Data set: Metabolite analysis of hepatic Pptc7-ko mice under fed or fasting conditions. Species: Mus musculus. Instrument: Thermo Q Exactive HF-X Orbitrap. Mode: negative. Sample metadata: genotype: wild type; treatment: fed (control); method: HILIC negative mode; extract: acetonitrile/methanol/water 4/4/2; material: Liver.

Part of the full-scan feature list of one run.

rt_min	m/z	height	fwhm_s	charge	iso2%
10.41	336.898	2.6e6	25	-	-
10.41	413.080	1.5e6	5	1	-
10.41	469.885	1.2e6	14	1	-
10.41	351.057	1.1e6	4	1	-
10.41	392.907	1.0e6	20	-	-
10.41	288.109	9.7e5	5	-	-
10.41	426.012	9.7e5	4	-	-
10.41	295.920	8.6e5	21	-	-
10.41	140.985	6.7e5	7	-	-
10.41	156.943	6.1e5	25	-	-
10.41	337.897	5.9e5	26	-	-
10.42	315.927	1.7e6	20	-	-
10.42	88.092	8.7e5	4	-	-
10.43	116.024	1.2e6	5	-	-
10.44	347.103	2.7e6	5	1	-
10.44	342.074	1.2e6	4	1	-
10.44	410.563	1.0e6	3	-	-
10.44	267.072	7.4e5	5	-	-
10.44	393.904	7.3e5	20	1	-
10.44	270.065	7.0e5	5	-	-
10.45	116.034	7.9e5	6	-	-
10.45	112.051	1.1e6	3	-	-
10.46	212.065	1.3e6	4	-	-
10.47	96.975	1.7e6	32	-	-
10.47	154.965	1.3e6	3	-	-
10.47	304.027	1.2e6	5	-	-
10.48	112.051	1.3e6	7	-	-
10.48	295.097	1.0e6	4	-	-
10.48	174.961	6.4e5	29	-	-
10.49	152.985	1.1e6	4	-	-
10.50	207.014	4.3e6	5	1	-
10.50	228.996	9.3e5	5	-	-
10.50	157.011	8.3e5	5	-	-
10.50	363.098	8.0e5	4	-	-
10.51	292.946	3.0e6	12	-	-
10.51	210.931	2.8e6	23	-	-
10.51	311.901	1.7e6	10	-	-
10.51	430.835	1.6e6	5	1	22
10.51	293.891	1.4e6	10	-	-
10.51	165.018	1.1e6	3	-	-
